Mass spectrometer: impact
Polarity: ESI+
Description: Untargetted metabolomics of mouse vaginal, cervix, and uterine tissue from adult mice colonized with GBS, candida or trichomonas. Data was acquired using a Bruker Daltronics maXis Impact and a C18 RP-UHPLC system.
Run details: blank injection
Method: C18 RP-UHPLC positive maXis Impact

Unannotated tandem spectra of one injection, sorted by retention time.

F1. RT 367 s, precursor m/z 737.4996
strong (>30%): 737.502
medium (5-30%): 184.076

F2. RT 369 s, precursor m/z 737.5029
strong (>30%): 737.503
weak (<5%): 184.077

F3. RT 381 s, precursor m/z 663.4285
strong (>30%): 663.430
weak (<5%): 663.279

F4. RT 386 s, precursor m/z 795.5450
strong (>30%): 795.543
weak (<5%): 795.374

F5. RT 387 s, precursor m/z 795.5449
strong (>30%): 795.545
weak (<5%): 794.471 795.167 795.383

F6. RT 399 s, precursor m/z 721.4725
strong (>30%): 721.472
weak (<5%): 184.075

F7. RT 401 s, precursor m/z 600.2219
strong (>30%): 283.265 476.237
medium (5-30%): 145.102 284.270 313.206 331.215 388.823 396.279 477.240 478.235 494.245 495.248 504.301 562.373 600.220

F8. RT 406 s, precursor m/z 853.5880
strong (>30%): 853.586

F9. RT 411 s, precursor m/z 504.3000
strong (>30%): 283.264 504.298
medium (5-30%): 102.092 284.267 329.892 380.313 399.849
weak (<5%): 366.885 433.200

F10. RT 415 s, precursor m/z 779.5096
strong (>30%): 779.513
medium (5-30%): 184.074
weak (<5%): 146.983 599.525 723.480

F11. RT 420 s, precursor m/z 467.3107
strong (>30%): 467.310
medium (5-30%): 464.301 464.807
weak (<5%): 283.261

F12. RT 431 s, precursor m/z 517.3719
strong (>30%): 517.371
medium (5-30%): 517.829

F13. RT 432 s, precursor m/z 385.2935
strong (>30%): 385.294
medium (5-30%): 131.086 331.217 332.895

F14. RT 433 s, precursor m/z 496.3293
strong (>30%): 494.567 496.331
medium (5-30%): 493.817

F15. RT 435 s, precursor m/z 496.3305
strong (>30%): 494.568 496.331
weak (<5%): 145.103 329.888 389.849 493.318 493.826 494.470

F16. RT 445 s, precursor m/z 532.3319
strong (>30%): 311.296 532.336
medium (5-30%): 102.091 311.248 312.298 408.347

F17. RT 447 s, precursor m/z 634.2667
strong (>30%): 311.296 510.283 634.269
medium (5-30%): 142.939 204.034 312.299 368.355 511.286
weak (<5%): 369.353

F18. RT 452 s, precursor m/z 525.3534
strong (>30%): 525.353
weak (<5%): 89.060 104.983 133.085 311.296 327.199 522.343

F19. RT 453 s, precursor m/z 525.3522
strong (>30%): 525.353
weak (<5%): 133.086 360.880 522.335

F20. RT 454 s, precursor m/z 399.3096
strong (>30%): 399.309
medium (5-30%): 339.221
weak (<5%): 86.096 125.000 163.018 175.016 216.979 295.195 299.906 313.206 321.207 331.217 337.204 357.230

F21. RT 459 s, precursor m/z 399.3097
strong (>30%): 399.310
medium (5-30%): 125.001 331.216 337.206 339.223 357.233
weak (<5%): 86.097 95.088 163.018 184.076 198.968 311.301 313.211

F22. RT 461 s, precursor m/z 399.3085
strong (>30%): 399.308
medium (5-30%): 125.000 313.203 331.218 337.209 339.221 357.234
weak (<5%): 163.016 181.025 184.075 311.301 340.220

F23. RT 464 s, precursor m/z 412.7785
strong (>30%): 337.206
medium (5-30%): 86.098 125.000 163.017 181.026 319.193 338.210 339.220 341.239 355.214 357.226 359.243 365.230 410.256 411.253
weak (<5%): 184.075 216.977

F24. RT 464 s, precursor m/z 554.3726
strong (>30%): 554.375
weak (<5%): 551.868

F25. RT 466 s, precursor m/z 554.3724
strong (>30%): 554.375
weak (<5%): 117.091 475.193 551.355 551.864 552.365

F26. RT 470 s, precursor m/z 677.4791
strong (>30%): 677.478
medium (5-30%): 184.076

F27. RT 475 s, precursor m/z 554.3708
strong (>30%): 554.373
medium (5-30%): 552.357 552.861

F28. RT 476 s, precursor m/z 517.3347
strong (>30%): 517.335
medium (5-30%): 101.061 515.363

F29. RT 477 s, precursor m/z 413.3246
strong (>30%): 413.325
medium (5-30%): 337.205 339.220
weak (<5%): 86.099 124.999 163.018 181.025 184.077 198.973 216.981 319.196 320.205 340.228 341.238 355.218 357.234 359.250

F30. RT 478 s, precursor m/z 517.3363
strong (>30%): 517.337
weak (<5%): 101.059 515.363

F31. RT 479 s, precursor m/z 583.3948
strong (>30%): 583.393
weak (<5%): 175.134 558.015 580.385 581.375

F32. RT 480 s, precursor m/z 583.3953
strong (>30%): 583.394
weak (<5%): 402.857 580.381 581.388 581.876

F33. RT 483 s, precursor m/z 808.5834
strong (>30%): 184.074
medium (5-30%): 146.982 185.079 603.537 625.519 627.532 749.509 750.511 808.584
weak (<5%): 626.520

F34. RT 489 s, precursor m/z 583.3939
strong (>30%): 583.393
weak (<5%): 86.098 519.266 581.361

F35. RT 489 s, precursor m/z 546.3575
strong (>30%): 546.357
weak (<5%): 101.062

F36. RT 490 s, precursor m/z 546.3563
strong (>30%): 546.357
weak (<5%): 101.060

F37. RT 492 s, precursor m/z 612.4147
strong (>30%): 612.417
weak (<5%): 611.394 612.272

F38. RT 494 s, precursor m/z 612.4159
strong (>30%): 612.416
weak (<5%): 610.398 610.904

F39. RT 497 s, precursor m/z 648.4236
strong (>30%): 648.424
medium (5-30%): 184.074 612.409 612.916 613.423
weak (<5%): 645.747 646.416 646.921

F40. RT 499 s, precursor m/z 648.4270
strong (>30%): 648.424
medium (5-30%): 612.412 612.914 646.407
weak (<5%): 184.075 403.238 612.839 646.913

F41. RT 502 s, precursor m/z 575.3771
strong (>30%): 575.380
medium (5-30%): 572.041 572.372
weak (<5%): 184.072 392.859 462.818 573.415

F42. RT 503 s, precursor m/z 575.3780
strong (>30%): 575.379
weak (<5%): 101.061 572.039 572.381

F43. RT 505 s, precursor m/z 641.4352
strong (>30%): 641.436
medium (5-30%): 639.925
weak (<5%): 117.091 283.261 460.811 639.409

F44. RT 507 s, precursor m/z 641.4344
strong (>30%): 641.436
weak (<5%): 117.092 175.134 184.076 639.419 639.921

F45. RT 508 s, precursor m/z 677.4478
strong (>30%): 677.448
medium (5-30%): 184.077 641.435 641.937
weak (<5%): 642.438 675.425

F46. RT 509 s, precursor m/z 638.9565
strong (>30%): 184.076 283.265 390.854 430.843 635.407 635.747 636.088

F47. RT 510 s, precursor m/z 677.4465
strong (>30%): 677.445
medium (5-30%): 641.439 641.945
weak (<5%): 675.434

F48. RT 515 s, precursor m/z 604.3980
strong (>30%): 604.401
medium (5-30%): 101.059
weak (<5%): 574.386 601.050

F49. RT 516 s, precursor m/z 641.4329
strong (>30%): 641.434
medium (5-30%): 639.408
weak (<5%): 184.074 283.270 390.850 604.395 604.899 605.897 620.372

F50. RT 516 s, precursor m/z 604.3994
strong (>30%): 604.399
weak (<5%): 101.060 262.925

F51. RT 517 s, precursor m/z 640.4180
strong (>30%): 640.421
medium (5-30%): 322.866 390.861 590.384 590.893 604.399 604.898

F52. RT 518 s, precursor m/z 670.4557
strong (>30%): 283.265 311.296 670.459
medium (5-30%): 284.270 312.298 668.443 668.620
weak (<5%): 668.943

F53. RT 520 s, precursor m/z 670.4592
strong (>30%): 283.265 311.297 670.460
medium (5-30%): 284.267 312.300 668.622
weak (<5%): 668.452 668.947

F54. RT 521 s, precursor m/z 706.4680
strong (>30%): 184.076 706.468
medium (5-30%): 226.954 339.294 670.464 670.958 671.463
weak (<5%): 158.971 340.294 673.445 704.456

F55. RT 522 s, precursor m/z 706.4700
strong (>30%): 706.468
medium (5-30%): 184.075 226.956 670.458 670.960
weak (<5%): 339.290 340.287 341.295 670.889 671.466

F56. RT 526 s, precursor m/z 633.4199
strong (>30%): 633.420
medium (5-30%): 226.953
weak (<5%): 90.979 101.061 158.963 611.067 630.407 631.406

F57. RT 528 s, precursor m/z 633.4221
strong (>30%): 633.421
medium (5-30%): 226.954
weak (<5%): 90.977 101.061 158.965 227.955 630.402 631.409

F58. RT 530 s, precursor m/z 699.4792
strong (>30%): 699.479
medium (5-30%): 184.074 226.954 339.291 697.461 697.964
weak (<5%): 279.267 313.275 669.437

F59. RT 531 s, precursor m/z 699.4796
strong (>30%): 699.479
medium (5-30%): 697.466
weak (<5%): 101.057 117.089 158.966 184.069 226.951 288.926 311.295 313.278 339.289 674.098 697.965

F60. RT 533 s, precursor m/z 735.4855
strong (>30%): 184.074 735.489
medium (5-30%): 185.077 699.485 699.980

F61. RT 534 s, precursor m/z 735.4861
strong (>30%): 184.074 735.489
medium (5-30%): 185.078 699.478 699.985

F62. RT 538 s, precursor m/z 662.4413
strong (>30%): 662.443
weak (<5%): 101.060 320.865 659.430 660.094

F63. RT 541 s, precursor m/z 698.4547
strong (>30%): 698.457
medium (5-30%): 101.060 226.951 339.289 662.446 662.944
weak (<5%): 287.146 311.296 313.275 340.289 362.933 648.428 648.906 696.429

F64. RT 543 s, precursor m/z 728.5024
strong (>30%): 728.499
medium (5-30%): 184.075 339.293
weak (<5%): 117.090 337.268 340.294 390.272 725.445 725.969 726.478 726.984

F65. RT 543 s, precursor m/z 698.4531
strong (>30%): 698.455
medium (5-30%): 226.954 339.295 662.448 662.933 679.113

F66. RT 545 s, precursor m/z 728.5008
strong (>30%): 728.500
medium (5-30%): 184.075 339.291
weak (<5%): 117.091 135.116 158.963 175.133 265.256 320.864 340.296 545.167 550.781 725.476 725.967 726.485 726.978

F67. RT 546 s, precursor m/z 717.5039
strong (>30%): 184.075
medium (5-30%): 117.091 175.131 398.875 490.813 577.517 713.976 714.478

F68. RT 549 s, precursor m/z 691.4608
strong (>30%): 691.466
medium (5-30%): 101.061
weak (<5%): 184.076 226.953 688.430 688.778

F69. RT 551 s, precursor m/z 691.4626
strong (>30%): 691.464
weak (<5%): 101.060 226.952 309.279 471.295 688.132 688.402 688.774

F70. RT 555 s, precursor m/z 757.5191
strong (>30%): 184.074 757.522
medium (5-30%): 185.077
weak (<5%): 146.982

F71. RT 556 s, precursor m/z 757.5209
strong (>30%): 184.074 757.521
medium (5-30%): 146.982
weak (<5%): 551.500 573.482

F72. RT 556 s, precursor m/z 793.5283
strong (>30%): 184.075 793.531
medium (5-30%): 146.983 605.550 606.552 655.564 656.573 757.518 758.028 758.524 791.526
weak (<5%): 195.006 339.287 604.540 607.547 651.545 733.517 792.021

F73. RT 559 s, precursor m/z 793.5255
strong (>30%): 184.075 605.552 793.531
medium (5-30%): 341.308 606.552 655.562 656.566 757.519 758.022 758.523
weak (<5%): 146.983 185.077 607.551 613.515 757.006 759.021 790.499 791.524

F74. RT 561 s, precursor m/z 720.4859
strong (>30%): 184.074 720.486
medium (5-30%): 717.460
weak (<5%): 101.060 185.081 226.956 330.893 490.817 558.801
